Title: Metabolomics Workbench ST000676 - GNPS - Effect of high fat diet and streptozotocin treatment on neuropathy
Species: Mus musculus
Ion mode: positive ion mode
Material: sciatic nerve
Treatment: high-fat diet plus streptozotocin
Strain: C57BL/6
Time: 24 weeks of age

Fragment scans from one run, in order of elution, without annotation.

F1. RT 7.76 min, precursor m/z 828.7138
strong (>30%): 810.6746
medium (5-30%): 666.6345 648.6215 647.6185 630.6099 629.6063 265.2718 264.2687
weak (<5%): 646.6137 618.6109

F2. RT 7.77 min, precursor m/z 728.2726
strong (>30%): 587.5314 390.2756 339.2901
medium (5-30%): 337.2747 305.2960 305.2805
weak (<5%): 710.5723 587.5737 392.2863 338.2056

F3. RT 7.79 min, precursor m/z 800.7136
strong (>30%): 782.6509 620.5985 602.5882
medium (5-30%): 638.6099 604.6042 590.5877 264.2686
weak (<5%): 356.3521 282.2787 252.2688

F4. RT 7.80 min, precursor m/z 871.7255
strong (>30%): 813.6821
medium (5-30%): 871.7322 184.0719
weak (<5%): 686.6099

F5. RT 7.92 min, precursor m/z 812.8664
strong (>30%): 794.6752 632.6237
medium (5-30%): 650.6359 631.6213 630.6171 614.6140 613.6100 265.2714 264.2679
weak (<5%): 266.2749

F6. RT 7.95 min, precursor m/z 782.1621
strong (>30%): 641.5862 393.3370 390.2765
medium (5-30%): 602.5679 419.3625 392.2859 391.3262 390.3217 389.3041 361.2650

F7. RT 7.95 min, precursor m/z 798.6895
strong (>30%): 636.6268 618.6147
medium (5-30%): 780.6635 657.5795 264.2686 184.0723
weak (<5%): 617.5956 600.6083 282.2823 265.2724

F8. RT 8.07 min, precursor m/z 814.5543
strong (>30%): 796.6713 652.6500 651.6472 634.6378 184.0725
medium (5-30%): 650.6437 633.6368 632.6329 616.6063 185.0756

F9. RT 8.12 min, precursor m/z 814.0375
strong (>30%): 651.6490 633.6387 184.0729
medium (5-30%): 811.0905 795.6792 650.6465 632.6338
weak (<5%): 615.6247 284.2948 124.9999

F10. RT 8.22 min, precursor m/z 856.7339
strong (>30%): 856.7263 838.7057
medium (5-30%): 780.6694 677.6115 676.6503 659.5963 658.6434
weak (<5%): 694.6567 675.6422 618.6215

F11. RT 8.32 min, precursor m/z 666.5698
strong (>30%): 666.5703
medium (5-30%): 648.6306 631.5613 575.5019 561.4894 547.4731 421.3305 407.3146 393.3005 369.2989

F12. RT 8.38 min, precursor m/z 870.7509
strong (>30%): 870.7457 794.6860
medium (5-30%): 812.6985 632.6331
weak (<5%): 867.9688 650.6434 614.6218 264.2673 184.0720 59.0625

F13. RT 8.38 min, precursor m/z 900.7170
strong (>30%): 842.6570 795.6880
medium (5-30%): 813.7031 812.6915 794.7018 794.6703 633.6315 184.0736
weak (<5%): 715.6703 632.6383

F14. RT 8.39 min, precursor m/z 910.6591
strong (>30%): 910.6604
medium (5-30%): 850.6473 492.3723
weak (<5%): 875.7087 852.6966 794.6962 612.4124 589.5298 552.3970 432.3529

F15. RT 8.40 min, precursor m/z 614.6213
strong (>30%): 614.6219 579.5349 341.3055 313.2746 264.2681
medium (5-30%): 597.5483
weak (<5%): 327.2875

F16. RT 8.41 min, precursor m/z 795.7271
strong (>30%): 633.6368 615.6271 265.2718 264.2683
medium (5-30%): 793.1514 617.6412 614.6219 603.6262 282.2794 252.2679

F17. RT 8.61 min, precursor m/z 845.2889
strong (>30%): 184.0725
medium (5-30%): 842.9846 185.0751
weak (<5%): 841.9873 124.9996

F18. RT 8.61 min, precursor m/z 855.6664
strong (>30%): 855.6653 844.6774 714.6455
medium (5-30%): 184.0732
weak (<5%): 852.9237 845.6609 807.5805 713.6396 683.5931 661.6000

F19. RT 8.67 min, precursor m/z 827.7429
strong (>30%): 809.7045 647.6520
medium (5-30%): 646.6491 629.6417 265.2726 264.2682 184.0727
weak (<5%): 665.6679

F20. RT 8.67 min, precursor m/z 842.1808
strong (>30%): 184.0726
medium (5-30%): 842.1833 839.6901 838.6996 823.7185 817.7169 816.7029 701.6432 679.6776 661.6671

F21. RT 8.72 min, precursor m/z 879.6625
strong (>30%): 866.6598
medium (5-30%): 867.6530 833.6039 820.6156 807.5868 738.6472
weak (<5%): 870.6840 696.6031 184.0726

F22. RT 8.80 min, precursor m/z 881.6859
strong (>30%): 881.6819
medium (5-30%): 870.6943
weak (<5%): 868.6603 866.6616 844.6738 822.6198 822.5892 740.6602 698.6161 184.0729

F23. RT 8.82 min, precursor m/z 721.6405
strong (>30%): 602.5225 424.3493 423.3462 422.3339 421.3298
medium (5-30%): 704.5884 601.5166
weak (<5%): 263.2346

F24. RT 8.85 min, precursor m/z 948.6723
strong (>30%): 866.6588
medium (5-30%): 807.5939 683.5901 615.5040 603.5333 262.0485 184.0736
weak (<5%): 896.7093 631.4800 615.4741

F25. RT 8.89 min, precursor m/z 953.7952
strong (>30%): 953.7844 895.6917
medium (5-30%): 870.6985
weak (<5%): 894.6829 184.0721

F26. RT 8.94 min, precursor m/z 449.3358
strong (>30%): 449.3305 59.0626
medium (5-30%): 336.1878 322.2224 321.2121
weak (<5%): 368.3413 322.2078 321.1970

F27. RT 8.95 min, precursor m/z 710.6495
strong (>30%): 605.5389 411.3370 410.3338 409.3297
medium (5-30%): 604.5365 577.5070 437.3516 436.3446 413.3506 412.3482

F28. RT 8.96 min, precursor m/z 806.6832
strong (>30%): 806.6785 575.5013
medium (5-30%): 549.4849 491.4087
weak (<5%): 577.5218 574.4945 533.4203 509.4190 313.2713 184.0716

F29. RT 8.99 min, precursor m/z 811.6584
strong (>30%): 811.6677
medium (5-30%): 793.6765 184.0727
weak (<5%): 631.6398 631.6136 628.5302 600.5087 578.5291 550.4924 549.4865

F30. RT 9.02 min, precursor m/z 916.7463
strong (>30%): 916.7544 858.6951
medium (5-30%): 881.7482 184.0726
weak (<5%): 899.7720 601.5134

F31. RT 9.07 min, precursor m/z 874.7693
strong (>30%): 185.0751 184.0721
medium (5-30%): 871.9229 689.6431 186.0767 124.9991

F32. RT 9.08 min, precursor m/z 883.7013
strong (>30%): 883.6993 872.7113
medium (5-30%): 835.6128 711.6262 184.0721
weak (<5%): 873.7148 689.6478

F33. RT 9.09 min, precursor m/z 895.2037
strong (>30%): 895.1943 836.6138 835.6187 711.6248 689.6364
medium (5-30%): 712.6264 690.6453 146.9812
weak (<5%): 184.0714

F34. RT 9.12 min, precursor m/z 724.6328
strong (>30%): 724.6359 605.5372
medium (5-30%): 604.5350 425.3528 424.3490 423.3442
weak (<5%): 707.6061 603.5403 427.3706 426.3679

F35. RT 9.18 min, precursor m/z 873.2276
strong (>30%): 184.0724
medium (5-30%): 185.0750 124.9995
weak (<5%): 870.9139 869.9228 608.4648 86.0973

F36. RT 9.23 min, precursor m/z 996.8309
strong (>30%): 996.8180
medium (5-30%): 589.5527 310.3101
weak (<5%): 978.8351 936.6322 895.6797 872.7123 851.6871 728.5645 588.5493

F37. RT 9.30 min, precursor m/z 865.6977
strong (>30%): 830.7303 592.4991 591.4924 578.5208 577.5166 574.4902
medium (5-30%): 848.7407 576.5050 573.4870 566.4869

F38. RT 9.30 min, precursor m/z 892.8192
strong (>30%): 875.7723 857.7571 577.5187 575.5037
medium (5-30%): 619.5303 603.5321 602.5223 601.5195 593.5115 339.2901

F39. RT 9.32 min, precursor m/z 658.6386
strong (>30%): 658.6445 640.6272
medium (5-30%): 360.3522

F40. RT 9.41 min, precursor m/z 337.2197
strong (>30%): 337.2150 59.0628
weak (<5%): 279.0863

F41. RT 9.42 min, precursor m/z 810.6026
strong (>30%): 810.6013
medium (5-30%): 792.6685 751.5231 630.6146
weak (<5%): 648.6332 627.5327 551.5020 519.4427 264.2651 184.0738

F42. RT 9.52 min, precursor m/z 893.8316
strong (>30%): 876.7700 858.7628 604.5376 603.5342 602.5203 578.5222 576.5061 575.5023
medium (5-30%): 620.5297 577.5184

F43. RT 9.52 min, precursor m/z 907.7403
strong (>30%): 890.7372 872.7740 634.5122 633.5062 608.4948 607.4888 578.5213 577.5173
medium (5-30%): 604.5343 590.5229

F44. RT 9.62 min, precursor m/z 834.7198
strong (>30%): 834.7160 603.5341 577.5161 575.5021
medium (5-30%): 817.6898
weak (<5%): 561.4482 549.4876 88.1127

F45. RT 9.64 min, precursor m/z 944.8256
strong (>30%): 944.8135 886.7238
medium (5-30%): 909.7891 645.5400
weak (<5%): 927.7931 647.5559 631.5595 629.5482 603.5305 601.5176

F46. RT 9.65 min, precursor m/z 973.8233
strong (>30%): 973.8278 886.7239 872.7058
medium (5-30%): 184.0719
weak (<5%): 938.8058

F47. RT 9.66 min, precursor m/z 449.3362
strong (>30%): 449.3382 59.0626
weak (<5%): 171.1427 157.0985 105.0782

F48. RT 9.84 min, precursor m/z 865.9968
strong (>30%): 606.5440 605.5455 604.5457 578.5182 577.5184 521.4564
medium (5-30%): 848.7636 592.5081 576.5117 88.1126

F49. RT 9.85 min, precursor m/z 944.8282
strong (>30%): 927.7471 649.5191 647.5023 645.5424 599.5019 597.4851
medium (5-30%): 631.5649 623.5015 617.5096 603.5326

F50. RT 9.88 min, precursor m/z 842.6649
strong (>30%): 575.5024 569.4570
medium (5-30%): 825.6977 601.5193 573.4883 571.4729 545.4571 543.4409 521.4565 233.1898

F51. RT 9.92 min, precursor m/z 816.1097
strong (>30%): 184.0731
medium (5-30%): 575.5007 551.5095 543.4367 519.4385
weak (<5%): 799.6980 797.7016 577.5121 549.4832 185.0779

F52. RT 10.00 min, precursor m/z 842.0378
strong (>30%): 575.4891 184.0720
medium (5-30%): 656.5624 601.5299 575.5141 574.4854 571.4735 563.5000 545.4788 543.4221

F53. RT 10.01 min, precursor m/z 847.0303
strong (>30%): 829.7192 601.5115 575.4976 574.4908 573.4821 572.4755 551.4943 549.4816 548.4750 547.4687

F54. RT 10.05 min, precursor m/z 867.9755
strong (>30%): 851.7277 523.4711
medium (5-30%): 850.7770 623.5146 623.4882 595.4705 580.5249 579.5222 571.4868 311.2371

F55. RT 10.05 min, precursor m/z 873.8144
strong (>30%): 856.7426 602.5208 601.5141 600.5033 599.4973 578.5136 577.5112 576.5038 575.4985 574.4918

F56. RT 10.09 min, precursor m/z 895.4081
strong (>30%): 622.4883 550.4913 549.4875
medium (5-30%): 878.7280 877.7299 624.5043 623.5023 621.4846 599.4988 311.2371

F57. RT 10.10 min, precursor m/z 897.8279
strong (>30%): 880.7440 602.5190 601.5168 600.5034 599.5002 598.4888 597.4854
medium (5-30%): 862.7357 626.5210 576.5053

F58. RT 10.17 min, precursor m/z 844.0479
strong (>30%): 659.6001 659.5783 575.5035 573.4819 571.4694 547.4765 184.0819 184.0706
medium (5-30%): 703.6583 659.6259

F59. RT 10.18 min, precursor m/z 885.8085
strong (>30%): 868.7420 600.5059 590.5219 588.5031 587.5024 586.4918
medium (5-30%): 599.4995 598.4864 589.5215 585.4934

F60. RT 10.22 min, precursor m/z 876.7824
strong (>30%): 876.7808
medium (5-30%): 859.7550 604.5264 603.5179 602.5112 601.5062 579.5150 578.5113 577.5061 576.5007
